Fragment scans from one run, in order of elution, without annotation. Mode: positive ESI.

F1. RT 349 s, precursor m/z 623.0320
strong (>30%): 477.9855 540.0040 623.0317
medium (5-30%): 331.9429 351.9514 393.9620 413.9697 415.9648 455.9831 475.9885 541.0052 558.0155
weak (<5%): 289.9294 290.9153 373.9550 457.9766

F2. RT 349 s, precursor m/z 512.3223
strong (>30%): 512.3210
weak (<5%): 71.0488 89.0266 96.0132 116.0411 133.0591 134.0603 142.0588 146.0668 155.0737 177.0888 184.0745 207.0371 223.0178 423.2014 451.1891 451.3731 470.9582 481.2077 496.4325 497.4528 498.2814 509.2343 509.3120 509.8171 510.2676 510.3203

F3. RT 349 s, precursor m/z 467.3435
strong (>30%): 140.0443 467.3427
medium (5-30%): 125.0431 142.0603 185.0699
weak (<5%): 80.0139 112.0451 128.0418 141.0468 143.0632 167.0598 168.0423 265.2386 344.2858 372.2802 389.3042 407.3229 449.3333 464.3008 465.2963

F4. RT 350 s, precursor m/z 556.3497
strong (>30%): 556.3488
weak (<5%): 89.0279 133.0586 144.0510 166.0671 177.0898 188.0813 223.0439 333.1753 355.0614 467.3474 468.3521 495.4034 519.3278 519.8334 520.3332 553.3461 553.8382 554.3062 554.3537 554.4052

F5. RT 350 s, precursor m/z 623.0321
strong (>30%): 540.0042 623.0322
medium (5-30%): 289.9302 331.9443 351.9509 393.9627 413.9717 415.9662 455.9833 457.9787 475.9900 477.9856 541.0060 558.0154
weak (<5%): 269.9224 287.9347 290.9139 291.9262 333.9393 373.9555 395.9579

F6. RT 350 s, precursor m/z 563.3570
strong (>30%): 563.3572
medium (5-30%): 561.1284
weak (<5%): 73.0267 89.0266 102.0360 133.0573 177.0927 333.1768 393.7203 419.2133 503.2461 504.4883 520.3107 523.2363 534.2765 534.3357 542.3157 542.8046 560.1290 560.3516 560.4568 560.8510 561.2607 561.3033 561.3919 561.8494

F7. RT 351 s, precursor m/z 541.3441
strong (>30%): 541.3436
weak (<5%): 89.0277 124.0502 127.0113 133.0577 166.0682 177.0898 188.0785 214.8963 216.1135 223.0485 232.0300 259.1008 287.0851 333.1758 355.0608 356.0579 357.0549 381.1911 421.1978 449.0403 450.0582 457.9329 460.9563 521.2224 522.2901 538.2877 538.3407 538.4178 538.5884 538.8375 539.2301 539.2899

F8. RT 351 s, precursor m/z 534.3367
strong (>30%): 534.3350
medium (5-30%): 531.3848 532.3922
weak (<5%): 85.0674 89.0255 124.0482 133.0573 142.9164 194.9127 202.0816 206.0945 223.0479 262.9066 299.0410 333.1740 355.0569 356.0625 390.1555 445.0739 467.4495 473.3635 503.2298 503.2644 517.3055 531.3314 531.8265 532.3406

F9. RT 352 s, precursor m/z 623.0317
strong (>30%): 540.0042 623.0323
medium (5-30%): 289.9297 331.9431 351.9500 393.9631 413.9702 415.9662 455.9819 475.9890 477.9855 541.0066 558.0151
weak (<5%): 287.9335 333.9366 457.9796 478.9809

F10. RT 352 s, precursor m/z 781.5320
strong (>30%): 781.5308
weak (<5%): 136.8918 179.0931 381.2819 411.0820 412.0958 413.1541 501.3321 714.8746 715.8782 716.8601 717.8749 730.7899 730.9105 747.5805 750.0302 779.2270 779.5226

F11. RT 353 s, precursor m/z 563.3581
strong (>30%): 563.3571
medium (5-30%): 561.1149 561.3958
weak (<5%): 85.0680 89.0276 124.0509 133.0566 144.0509 177.0906 188.0830 504.4861 505.4865 530.2706 560.1282 560.3419 560.8554 561.3268

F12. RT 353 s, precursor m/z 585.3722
strong (>30%): 585.3712
weak (<5%): 89.0267 133.0594 144.0496 166.0654 177.0909 188.0809 210.0960 214.0833 409.1872 410.1867 411.0964 460.9467 477.2120 478.9502 517.5721 521.3109 534.9655 535.9645 536.9656 549.2473 550.2518 551.2599 552.9722 556.2019 556.3489 558.0147 568.3238 582.2646 582.3665 582.4276 582.8616 583.2640 583.3885 583.8635

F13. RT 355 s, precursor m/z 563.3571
strong (>30%): 561.3959
medium (5-30%): 561.1107 563.3566

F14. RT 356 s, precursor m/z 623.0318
strong (>30%): 540.0042 623.0312
medium (5-30%): 289.9296 331.9428 351.9500 393.9626 413.9698 415.9650 455.9825 457.9777 475.9887 477.9854 541.0067 558.0142 619.4038 620.4058
weak (<5%): 353.9453 478.9853 621.4094

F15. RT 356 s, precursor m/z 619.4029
strong (>30%): 477.9857 540.0037 558.0153 619.4040
medium (5-30%): 331.9446 351.9513 393.9627 413.9689 415.9671 455.9819 457.9760 475.9890 541.0052
weak (<5%): 269.9216 287.9339 289.9312 290.9146 329.9478 353.9438 373.9578

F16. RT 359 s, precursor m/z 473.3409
strong (>30%): 473.3402
weak (<5%): 70.0307 112.0437 130.0601 144.0774 149.1060 157.0738 222.9946 231.0706 241.0082 251.0317 253.0253 280.9999 281.1167 297.0138 306.2674 307.2697 315.0271 316.0305 320.8826 341.1967 363.1609 373.0219 404.2370 415.1783 427.0504 428.0536 445.0612 446.0635 447.0453 471.2246 471.3521

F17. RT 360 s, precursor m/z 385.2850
strong (>30%): 385.2852
medium (5-30%): 207.0129 223.0462 225.0249 299.0469
weak (<5%): 73.0098 91.0225 135.0533 149.0171 167.0329 169.0126 190.9768 208.9946 215.0491 225.9875 226.0253 227.0033 231.0828 233.1362 266.9771 281.0396 283.0149 285.0006 285.1660 295.1861 297.0672 297.2712 311.1769 316.9517 327.1796 327.2285 328.1765 355.2064 361.2178 369.2039

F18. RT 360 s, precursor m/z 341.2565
strong (>30%): 341.2559
medium (5-30%): 74.9902 203.0270 271.1883
weak (<5%): 147.0794 163.0052 285.2045 314.2013

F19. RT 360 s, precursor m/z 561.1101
strong (>30%): 561.1098
medium (5-30%): 504.4858 559.1278
weak (<5%): 89.0250 133.0575 166.0674 199.0793 223.0497 225.0276 283.0371 290.0283 299.0543 301.0432 309.1997 349.3578 380.3970 381.3912 405.3894 419.2492 433.1906 461.2593 463.1921 505.4797 558.3127 558.3655 558.4507 559.2968 559.3806

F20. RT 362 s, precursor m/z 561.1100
strong (>30%): 559.1293 561.1118
medium (5-30%): 405.3856 504.4852
weak (<5%): 69.0331 133.0633 140.0982 197.1043 216.1155 236.1318 241.0151 254.2307 259.1255 294.3030 349.3512 350.3522 381.3991 406.3833 434.9977 436.4243 468.3410 490.2497 505.4866 515.3641 547.3156 557.8907 558.4086 558.4673 558.5389 559.3527 559.3976

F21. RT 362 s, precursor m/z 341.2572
strong (>30%): 341.2542
medium (5-30%): 70.0261 109.0734 181.0154 203.0253 285.1379 311.1826 339.2068

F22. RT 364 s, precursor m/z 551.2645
strong (>30%): 551.2645
medium (5-30%): 142.0602 533.2532 548.3526 548.8447 549.3551
weak (<5%): 69.0330 89.0255 93.0381 203.0082 225.0236 266.9859 284.9952 291.2244 299.0510 311.0945 339.2243 355.0592 397.2251 409.9713 414.2545 419.2435 427.0562 440.3968 461.2104 479.2774 490.2533 518.2900 522.2228 523.2692 523.2930 524.2755 534.2506 535.2943 548.2479 549.4696

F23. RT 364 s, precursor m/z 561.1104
strong (>30%): 561.1088
medium (5-30%): 504.4826 559.1309
weak (<5%): 223.0464 294.3016 299.0492 300.0493 301.0456 349.3473 350.3490 357.0580 380.3935 381.3857 405.3903 406.3986 420.2096 436.4158 436.4602 502.1185 505.4849 527.2846 530.3217 543.1053 544.0946 545.1043 558.3071 558.3503 558.4400 558.5457 559.3779

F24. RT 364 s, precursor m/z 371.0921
strong (>30%): 73.0110 266.9850 284.9963
medium (5-30%): 74.0097 123.0503 149.0209 167.0346 212.0842 232.1494 265.0036 267.9879 268.9639 270.9694 281.0371 283.0139 284.0150 285.9931 286.9959 288.0023 297.9742 299.0503 301.0423 303.0097 311.2806 321.0510 324.3144 325.3148 355.0550 369.2314
weak (<5%): 312.2907

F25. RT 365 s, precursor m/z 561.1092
strong (>30%): 561.1086
medium (5-30%): 559.1270
weak (<5%): 223.0462 283.0382 294.3008 349.3521 355.0577 357.0587 380.3897 405.3875 504.4845 505.4910 543.0966 544.1046

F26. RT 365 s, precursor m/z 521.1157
strong (>30%): 223.0460 225.0248 281.0378 299.0489 300.0501
medium (5-30%): 147.0398 149.0194 167.0326 207.0128 224.0460 226.0262 227.0229 239.0787 282.0385 283.0212 301.0462 344.9675 400.9755 415.0294 418.9894
weak (<5%): 150.0196 208.0129 326.9541 359.0170

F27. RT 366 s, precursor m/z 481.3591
strong (>30%): 154.0605 156.0757 481.3628
medium (5-30%): 105.0394 109.0736 121.0713 128.0428 129.9274 197.0715 199.0850 231.0461 241.0387 269.1174 289.0275 318.0293 338.2963 364.0134 364.1813 379.2271 391.2090 392.1780 392.2030 403.2218 407.3198 411.0902 412.0911 421.3268 439.2316 455.1734 479.2714 479.3261
weak (<5%): 257.1255 318.1421 319.1186 325.1693 422.2598

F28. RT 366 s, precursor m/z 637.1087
strong (>30%): 637.1089
weak (<5%): 318.0263 319.0205 327.0299 357.0504 361.0158 619.0967 620.0937 621.0933 634.1515 635.0618 635.1450

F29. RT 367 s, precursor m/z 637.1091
strong (>30%): 637.1088
weak (<5%): 223.0439 318.0235 319.0190 327.0291 328.0304 359.0187 619.0958 620.1003 621.1003 635.0660

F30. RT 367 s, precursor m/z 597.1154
strong (>30%): 149.0197 167.0319 223.0456 225.0251 281.0376 299.0495 341.0073 344.9665 359.0194 400.9775 415.0299 418.9887 474.9993
medium (5-30%): 73.0105 147.0400 207.0131 224.0462 226.0253 282.0376 284.9961 300.0498 301.0471 326.9544 342.0080 345.9668 357.0404 360.0201 361.0176 401.9778 402.9736 416.0306 417.0278 419.9896 420.9879 475.9993 489.0520

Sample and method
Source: Rivulariaceae (cyanobacteria)
Mass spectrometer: maXis
Preparation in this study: Cyanobacteria extracts and SPE fractions; UltiMate 3000 UPLC, Kinetex 1.7 um C18 column (50x2.1 mm), maXis Impact HD Q-TOF, ESI.
Sample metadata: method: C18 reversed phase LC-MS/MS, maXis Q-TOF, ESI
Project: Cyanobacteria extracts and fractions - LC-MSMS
